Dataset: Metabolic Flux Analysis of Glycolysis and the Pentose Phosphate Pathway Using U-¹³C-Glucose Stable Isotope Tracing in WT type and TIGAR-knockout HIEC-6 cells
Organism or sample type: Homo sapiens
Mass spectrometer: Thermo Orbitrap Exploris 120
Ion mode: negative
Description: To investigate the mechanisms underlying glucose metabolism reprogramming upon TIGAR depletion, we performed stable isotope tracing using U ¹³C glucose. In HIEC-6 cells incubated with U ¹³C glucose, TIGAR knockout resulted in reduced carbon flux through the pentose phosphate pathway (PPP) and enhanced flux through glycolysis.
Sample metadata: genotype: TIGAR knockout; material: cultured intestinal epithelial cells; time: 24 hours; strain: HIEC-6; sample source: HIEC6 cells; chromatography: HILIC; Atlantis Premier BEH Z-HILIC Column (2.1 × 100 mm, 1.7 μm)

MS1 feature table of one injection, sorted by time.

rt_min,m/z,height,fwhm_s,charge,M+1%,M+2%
4.46,218.9423,2.2e5,3,-,-,-
4.46,195.9058,1.4e6,3,1,13,2
4.46,272.8832,9.3e5,2,-,-,-
4.46,139.0433,6.8e5,1,-,-,-
4.46,92.0345,5.7e5,7,-,-,-
4.46,179.0561,3.2e5,3,-,-,-
4.46,156.9444,3.2e5,2,-,-,-
4.46,204.9765,3.0e5,2,-,-,-
4.46,190.9634,2.8e5,2,-,-,-
4.46,259.0911,2.7e5,2,-,-,-
4.46,72.0091,2.4e5,4,-,-,-
4.47,195.0510,2.0e6,2,1,6,-
4.47,88.0404,1.3e6,2,-,-,-
4.47,135.0299,5.5e5,5,-,-,-
4.47,176.8953,4.2e5,3,-,-,-
4.47,273.8831,2.5e5,2,-,-,-
4.47,156.0279,1.9e6,1,-,-,-
4.47,245.0431,1.8e6,2,1,6,-
4.47,248.0533,3.6e5,2,-,-,-
4.47,487.1780,3.5e5,2,-,-,-
4.47,413.0530,2.6e5,2,-,-,-
4.48,167.0438,1.5e6,2,-,-,-
4.48,251.0633,1.4e6,2,-,-,-
4.48,101.0720,1.1e6,1,-,-,-
4.48,115.9207,9.1e5,2,-,-,-
4.48,499.2183,3.9e5,3,-,-,-
4.48,332.0899,3.7e5,1,-,-,-
4.48,205.0175,2.4e5,2,-,-,-
4.48,406.0819,2.2e5,2,-,-,-
4.48,259.9849,2.2e5,2,-,-,-
4.48,277.0114,2.1e5,2,-,-,-
4.48,391.0711,2.0e5,2,-,-,-
4.48,322.1133,1.4e6,5,-,-,-
4.48,253.0864,9.1e5,2,-,-,-
4.48,258.9870,4.3e5,2,-,-,-
4.48,276.0136,3.2e5,2,-,-,-
4.48,585.1489,2.5e5,4,-,-,-
4.49,182.9866,1.5e6,1,-,-,-
4.49,137.0357,2.7e5,4,-,-,-
4.49,563.1671,1.2e6,3,1,22,-
4.49,315.1191,8.9e5,4,-,-,-
4.49,228.0683,3.0e5,6,-,-,-
4.49,295.1023,2.9e5,4,-,-,-
4.49,73.0295,2.4e5,17,-,-,-
4.49,146.0589,1.5e6,2,1,7,-
4.49,84.0455,1.3e6,3,-,-,-
4.49,244.9739,1.2e6,4,1,10,-
4.49,494.1174,1.1e6,2,1,25,-
4.49,98.9490,9.6e5,1,-,-,-
4.49,125.0357,8.8e5,3,-,-,-
4.49,330.0243,5.5e5,3,-,-,-
4.49,155.0656,3.8e5,5,-,-,-
4.49,349.0460,3.5e5,2,-,-,-
4.49,97.0407,2.6e5,2,-,-,-
4.49,732.2214,2.6e5,3,-,-,-
4.49,113.9262,2.5e5,2,-,-,-
4.49,357.0488,2.3e5,2,-,-,-
4.49,665.1889,2.1e5,2,-,-,-
4.49,516.0997,2.1e5,2,-,-,-
4.50,101.0720,1.6e6,2,-,-,-
4.50,817.2662,1.6e6,2,1,33,12
4.50,99.9496,1.2e6,2,-,-,-
4.50,314.1102,1.1e6,4,-,-,-
4.50,101.9338,7.2e5,2,-,-,-
4.50,200.9973,5.4e5,2,-,-,-
4.50,99.9258,5.3e5,9,-,-,-
4.50,132.9235,5.2e5,2,-,-,-
4.50,899.2693,5.0e5,3,1,35,-
4.50,130.0874,4.8e5,12,-,-,-
4.50,164.9762,4.6e5,2,-,-,-
4.50,329.0870,4.4e5,4,-,-,-
4.50,116.9209,4.1e5,2,-,-,-
4.50,662.1692,3.9e5,2,1,39,-
4.50,183.9868,3.0e5,2,-,-,-
4.50,148.0718,3.0e5,2,-,-,-
4.50,985.3165,8.7e5,2,1,32,-
4.50,348.0484,8.6e5,3,-,-,-
4.50,493.1198,6.0e5,2,-,-,-
4.50,82.0298,4.5e5,3,-,-,-
4.50,262.0005,4.3e5,5,-,-,-
4.50,661.1708,3.7e5,2,-,-,-
4.50,253.9875,3.6e5,2,-,-,-
4.50,829.2218,3.6e5,2,-,-,-
4.50,316.1230,3.1e5,4,-,-,-
4.50,998.2710,2.7e5,2,-,-,-
4.50,997.2720,2.2e5,1,-,-,-
4.50,331.0220,2.1e5,2,-,-,-
4.50,539.1225,2.1e5,3,-,-,-
4.51,203.0866,1.7e6,4,-,-,-
4.51,243.9761,1.2e6,5,1,9,43
4.51,129.0387,8.8e5,3,-,-,-
4.51,347.0506,8.6e5,3,1,11,-
4.51,830.2203,4.0e5,2,1,45,-
4.51,99.0564,3.3e5,3,-,-,-
4.51,98.0247,3.1e5,3,-,-,-
4.51,98.9392,2.6e5,2,-,-,-
4.51,833.2400,2.2e5,2,-,-,-
4.51,293.1757,2.1e5,2,-,-,-
4.51,395.1159,1.1e6,4,1,18,-
4.51,731.2180,9.2e5,3,-,-,-
4.51,477.1191,5.2e5,5,-,-,-
4.51,335.0951,3.3e5,4,-,-,-
4.51,149.0752,2.5e5,3,-,-,-
4.51,707.1736,2.3e5,3,-,-,-
4.51,875.2248,2.0e5,2,-,-,-
4.52,118.0510,1.2e6,3,-,-,-
4.52,317.1263,2.4e5,4,-,-,-
4.52,813.2210,2.4e5,4,1,35,-
4.52,645.1701,4.9e5,4,1,38,-
4.52,199.9863,2.8e5,3,-,-,-
4.52,727.1734,2.5e5,2,-,-,-
4.52,503.1460,2.2e5,4,-,-,-
4.53,261.0026,2.8e5,5,-,-,-
4.53,559.1221,3.9e5,2,1,15,-
4.53,161.9357,2.4e5,4,-,-,-
4.54,160.9355,1.8e6,4,-,-,-
4.54,114.9493,5.8e5,8,-,-,-
4.54,142.9250,4.2e5,5,-,-,-
4.54,641.1252,2.7e5,2,1,27,-
4.54,499.1010,2.4e5,2,-,-,-
4.54,417.0980,2.1e5,3,-,-,-
4.54,581.1040,2.1e5,2,-,-,-
4.54,159.9392,9.0e5,7,-,-,-
4.54,203.0205,6.0e5,6,1,7,-
4.54,413.0530,4.4e5,4,1,15,-
4.54,249.0469,4.3e5,4,-,-,-
4.54,391.0710,3.4e5,3,-,-,-
4.54,309.0680,2.9e5,3,-,-,-
4.54,331.0500,2.8e5,4,-,-,-
4.54,473.0741,2.4e5,3,-,-,-
4.54,555.0771,2.3e5,3,-,-,-
4.54,160.9355,1.9e6,3,-,-,-
4.54,238.9128,4.9e5,4,-,-,-
4.54,495.0561,2.9e5,3,1,18,-
4.55,117.9287,1.7e6,2,-,-,-
4.55,114.9341,8.0e5,3,-,-,-
4.55,272.8832,8.3e5,2,-,-,-
4.55,154.9474,6.2e5,4,-,-,-
4.55,168.9893,4.3e5,10,-,-,-
4.55,176.8953,4.2e5,2,-,-,-
4.55,172.9579,4.1e5,3,-,-,-
4.56,195.9058,1.4e6,2,1,10,-
4.56,142.0203,4.7e5,4,-,-,-
4.56,481.9827,3.6e5,3,-,-,-
4.56,317.9767,3.5e5,6,-,-,-
4.56,196.9026,2.0e5,2,-,-,-
4.56,236.9528,4.9e5,2,-,-,-
4.56,118.9269,4.5e5,4,-,-,-
4.56,192.9114,4.5e5,3,-,-,-
4.56,399.9797,2.9e5,4,-,-,-
4.57,117.9287,1.8e6,2,1,8,-
4.57,201.0255,9.7e5,13,-,-,-
4.57,114.9341,8.2e5,2,-,-,-
4.57,387.0261,5.5e5,4,1,12,-
4.57,469.0292,3.1e5,3,1,18,-
4.57,305.0231,9.3e5,5,1,11,-
4.57,223.0200,6.8e5,6,1,8,-
4.57,134.8947,4.6e5,4,-,-,-
4.57,551.0325,2.5e5,3,-,-,-
4.58,480.9850,2.3e5,3,-,-,-
4.58,171.0063,3.4e5,1,-,-,-
4.58,152.9958,3.0e5,1,-,-,-
4.58,160.9356,8.6e5,1,-,-,-
4.58,167.0438,6.0e5,3,-,-,-
4.58,293.1757,2.1e5,5,-,-,-
4.59,286.1021,1.7e6,2,1,10,-
4.59,152.9958,6.0e5,1,-,-,-
4.59,168.0430,5.1e5,1,-,-,-
4.59,480.1228,3.5e5,3,1,15,-
4.59,170.0572,2.2e5,4,-,-,-
4.59,562.1259,2.1e5,3,1,22,-
4.60,195.0510,1.4e6,3,1,9,-
4.60,402.1646,1.1e6,2,1,15,-
4.60,135.0299,4.1e5,5,-,-,-
4.60,401.1298,4.0e5,3,-,-,-
4.60,259.0911,3.8e5,2,-,-,-
4.60,156.0058,2.7e5,2,-,-,-
4.60,234.9990,2.5e5,3,-,-,-
4.60,253.1445,2.4e5,6,-,-,-
4.60,201.0711,2.1e6,4,-,-,-
4.60,74.0247,1.9e6,2,-,-,-
4.60,127.0513,1.9e6,2,-,-,-
4.60,171.0064,9.1e5,2,-,-,-
4.60,209.1547,5.4e5,5,1,20,-
4.60,655.2227,5.0e5,2,1,31,11
4.60,114.0197,4.8e5,1,-,-,-
4.60,375.1538,4.0e5,2,-,-,-
4.60,737.2257,3.9e5,2,1,30,11
4.60,405.1747,3.5e5,2,-,-,-
4.60,257.0431,2.9e5,3,-,-,-
4.60,356.0398,2.8e5,2,-,-,-
4.61,104.0353,1.6e6,1,-,-,-
4.61,299.0972,1.2e6,2,1,13,8
4.61,398.1197,1.2e6,3,1,14,-
4.61,573.2195,9.4e5,2,1,19,-
4.61,152.9958,8.1e5,2,-,-,-
4.61,576.2295,6.5e5,2,1,13,-
4.61,78.9590,6.4e5,3,-,-,-
4.61,175.0724,5.9e5,2,-,-,-
4.61,658.2328,3.3e5,2,1,31,-
4.61,830.3221,2.9e5,2,1,24,-
4.61,165.0404,2.8e5,4,-,-,-
4.61,740.2361,2.6e5,3,1,25,-
4.61,174.0164,2.5e5,2,-,-,-
4.61,833.3323,2.4e5,2,-,-,-
4.61,915.3354,2.2e5,2,-,-,-
4.61,295.1024,2.1e5,3,-,-,-
4.61,164.0387,2.1e5,3,-,-,-
4.61,912.3250,2.0e5,2,1,52,-
4.61,378.1518,2.1e6,3,1,14,2
4.61,113.0357,1.2e6,2,1,7,-
4.61,388.1490,5.2e5,2,-,-,-
4.61,308.0981,2.4e5,2,-,-,-
4.62,271.0009,7.0e5,15,-,-,-
4.62,285.0816,4.3e5,2,-,-,-
4.62,95.0251,2.4e5,2,-,-,-
4.62,213.0493,2.3e5,2,-,-,-
4.62,288.1202,2.1e5,2,-,-,-
4.62,113.0357,1.1e6,1,-,-,-
4.62,384.1719,4.7e5,3,1,13,-
4.63,245.0756,2.0e6,2,1,10,-
4.63,361.1381,1.8e6,2,1,12,-
4.63,186.0383,7.4e5,1,-,-,-
4.63,364.1482,5.9e5,2,1,11,-
4.63,102.0561,2.4e5,3,-,-,-
4.63,261.0808,2.2e5,3,1,26,-
4.63,168.9894,4.4e5,6,-,-,-
4.64,134.8947,3.6e5,1,-,-,-
4.64,144.0278,2.5e5,5,-,-,-
4.64,281.0867,1.3e6,3,1,12,-
4.64,107.0454,7.9e5,2,-,-,-
4.64,220.9740,4.3e5,4,-,-,-
4.64,201.0493,2.4e5,3,-,-,-
4.65,154.0622,2.1e6,2,-,-,-
4.65,234.0699,1.9e6,3,1,5,-
4.65,72.0091,9.7e5,3,-,-,-
4.65,265.9954,4.6e5,3,1,9,-
4.65,264.9976,3.5e5,3,-,-,-
4.65,371.0379,3.2e5,2,-,-,-
4.65,219.9762,3.8e5,5,-,-,-
4.65,232.0569,2.8e5,3,-,-,-
4.65,217.0637,2.0e5,2,-,-,-
4.66,161.9939,3.9e5,2,-,-,-
4.66,144.9441,3.5e5,4,-,-,-
4.66,446.1515,3.2e5,3,-,-,-
4.66,186.0384,1.3e6,4,-,-,-
4.66,458.1918,6.8e5,3,1,7,-
4.66,115.9207,3.0e5,4,-,-,-
4.66,477.0690,2.3e5,3,-,-,-
4.67,105.0389,8.7e5,1,-,-,-
4.67,134.8949,8.7e5,2,-,-,-
4.67,268.0415,2.1e5,5,-,-,-
4.67,189.0129,1.7e6,2,1,6,-
4.67,100.9336,4.2e5,4,-,-,-
4.68,287.1361,2.7e5,3,1,16,-
4.68,98.9491,2.7e5,7,-,-,-
4.68,186.0384,1.3e6,3,1,8,-
4.68,161.9939,4.0e5,2,-,-,-
4.68,118.9269,3.2e5,3,-,-,-
4.68,350.0444,2.2e5,5,-,-,-
4.69,179.0561,6.6e5,1,-,-,-
4.69,432.0476,2.4e5,5,-,-,-
4.69,195.9058,1.6e6,3,1,10,3
4.69,189.0129,1.1e6,2,-,-,-
4.69,272.8832,6.2e5,3,-,-,-
4.69,192.9114,5.8e5,3,-,-,-
4.69,154.9474,2.2e5,4,-,-,-
4.69,196.9027,2.1e5,3,-,-,-
4.70,114.9341,6.1e5,5,-,-,-
4.70,236.9528,5.5e5,4,-,-,-
4.70,176.8953,4.3e5,3,-,-,-
4.70,159.9392,3.8e5,6,-,-,-
4.70,304.9790,2.5e5,4,-,-,-
4.70,134.8947,1.3e6,3,-,-,-
4.70,387.0262,3.4e5,4,1,14,-
4.70,118.9269,3.4e5,2,-,-,-
4.70,481.9829,3.1e5,3,1,22,-
4.71,117.9287,1.3e6,4,1,9,-
4.71,191.9838,6.6e5,8,1,9,-
4.71,161.0455,6.4e5,1,-,-,-
4.71,215.0328,8.0e5,2,-,-,-
4.71,217.0298,2.5e5,2,-,-,-
4.71,242.9602,2.4e5,2,-,-,-
4.72,308.0988,2.7e5,3,-,-,-
4.72,87.0087,2.4e5,2,-,-,-
4.72,217.0963,9.4e5,1,-,-,-
4.72,239.0773,7.8e5,2,-,-,-
4.72,161.0456,7.8e5,1,-,-,-
4.72,462.1082,2.6e5,2,-,-,-
4.72,301.0766,2.0e6,2,1,11,-
4.72,343.1234,1.7e6,2,1,15,-
4.72,274.0576,4.7e5,2,-,-,-
4.72,572.2711,4.2e5,2,-,-,-
4.72,286.1240,3.6e5,2,-,-,-
4.72,377.0612,2.8e5,2,-,-,-
4.72,558.2150,2.3e5,2,-,-,-
4.72,484.0897,2.3e5,1,-,-,-
4.73,162.0682,2.7e5,2,-,-,-
4.73,537.1902,8.1e5,4,-,-,-
4.74,199.0723,1.8e6,1,-,-,-
4.74,159.9392,5.5e5,7,-,-,-
4.74,160.0616,3.1e5,2,-,-,-
4.74,344.1574,2.5e5,2,-,-,-
4.74,218.1057,1.2e6,3,-,-,-
4.74,695.2785,6.2e5,3,-,-,-
4.74,100.9336,5.9e5,3,-,-,-
4.74,168.9894,5.1e5,6,-,-,-
4.74,238.9765,4.6e5,3,-,-,-
4.74,181.0812,3.5e5,4,-,-,-
4.74,776.2779,3.5e5,4,-,-,-
4.74,332.0192,2.5e5,3,-,-,-
4.75,280.0030,1.4e6,3,-,-,-
4.75,933.3631,7.1e5,3,-,-,-
4.75,135.8948,4.4e5,6,-,-,-
4.75,155.0826,4.0e5,3,-,-,-
4.75,658.1999,4.0e5,3,-,-,-
4.75,130.0874,3.7e5,12,-,-,-
4.75,215.8842,3.8e5,2,-,-,-
4.75,607.1269,2.7e5,3,-,-,-
4.75,1018.3803,2.2e5,2,-,-,-
4.76,694.2752,2.0e6,3,-,-,-
4.76,757.3106,1.1e6,1,1,30,-
4.76,242.1147,9.0e5,3,-,-,-
4.76,258.1095,8.1e5,2,-,-,-
4.76,763.3305,8.0e5,1,-,-,-
4.76,779.2924,6.5e5,2,-,-,-
4.76,433.2052,5.7e5,2,-,-,-
4.76,862.3477,5.1e5,2,-,-,-
4.76,466.1749,4.9e5,4,-,-,-
4.76,236.0133,4.5e5,3,-,-,-
4.76,785.3127,4.4e5,2,-,-,-
4.76,113.0721,4.1e5,3,-,-,-
4.76,260.1162,4.1e5,2,-,-,-
4.76,214.0835,3.5e5,3,-,-,-
4.76,171.0776,3.0e5,3,-,-,-
4.76,434.0713,2.9e5,4,-,-,-
4.76,385.1686,2.4e5,2,-,-,-
4.76,435.0690,2.1e5,3,-,-,-
4.76,484.0973,1.6e6,2,1,15,-
4.76,657.1977,1.5e6,3,-,-,-
4.76,383.1685,1.4e6,2,-,-,-
4.76,128.0353,1.0e6,3,-,-,-
4.76,333.0377,9.3e5,4,-,-,-
4.76,199.0855,7.6e5,3,-,-,-
4.76,379.1489,7.4e5,2,-,-,-
4.76,729.2115,5.8e5,2,-,-,-
4.76,728.2128,5.4e5,2,-,-,-
4.76,298.0136,4.9e5,3,-,-,-
4.76,88.0403,4.6e5,4,-,-,-
4.76,490.1223,4.5e5,2,-,-,-
4.76,512.1047,3.6e5,2,-,-,-
4.76,471.1610,3.6e5,4,-,-,-
4.76,461.1583,3.4e5,3,-,-,-
4.76,968.2998,2.5e5,3,-,-,-
4.76,710.2493,2.4e5,3,-,-,-
4.77,856.3281,1.3e6,2,1,30,-
4.77,623.2599,1.2e6,3,1,22,-
4.77,254.0238,8.2e5,3,-,-,-
4.77,659.1930,5.4e5,2,-,-,-
4.77,891.2641,4.2e5,2,-,-,-
4.77,216.3138,3.4e5,3,-,-,-
4.77,299.1053,3.1e5,5,-,-,-
4.77,655.1714,2.3e5,2,-,-,-
4.77,333.0433,2.2e5,6,-,-,-
4.77,460.1549,1.2e6,4,-,-,-
4.78,114.9493,6.1e5,11,-,-,-
4.78,493.1178,4.2e5,3,-,-,-
4.78,699.2429,4.1e5,2,-,-,-
4.78,542.1579,2.1e5,1,-,-,-
4.78,570.2554,1.3e6,2,1,14,-
4.78,238.0809,6.4e5,2,-,-,-
4.78,558.2150,4.2e5,2,1,21,-
4.78,619.1933,3.3e5,5,-,-,-
4.78,356.0167,2.5e5,2,-,-,-
4.78,701.1969,2.5e5,1,-,-,-
4.79,301.0766,1.9e6,2,1,10,-
4.79,117.9287,9.9e5,2,-,-,-
4.79,343.1234,4.8e5,2,-,-,-
4.79,320.0839,4.0e5,6,-,-,-
4.79,380.1051,3.9e5,2,-,-,-
4.79,203.0230,2.8e5,8,-,-,-
4.79,497.0437,2.6e5,2,-,-,-
4.79,154.0622,2.1e5,5,-,-,-
4.79,389.1258,3.9e5,2,-,-,-
4.79,484.0895,2.6e5,1,-,-,-
4.79,572.2714,2.3e5,2,-,-,-
4.79,307.9954,2.2e5,2,-,-,-
4.79,462.1082,2.1e5,2,-,-,-
4.79,402.0869,2.1e5,2,-,-,-
4.80,332.0398,1.6e6,7,-,-,-
4.80,334.0353,6.4e5,3,-,-,-
4.80,238.9128,2.2e5,4,-,-,-
4.80,136.8920,8.3e5,2,-,-,-
4.81,118.9269,3.6e5,2,-,-,-
4.82,286.1045,2.4e5,3,-,-,-
4.82,114.9341,7.7e5,4,-,-,-
4.82,118.9269,4.1e5,5,-,-,-
4.82,196.9045,2.5e5,12,-,-,-
4.82,74.0247,2.1e5,7,-,-,-
4.83,192.9113,7.8e5,1,-,-,-
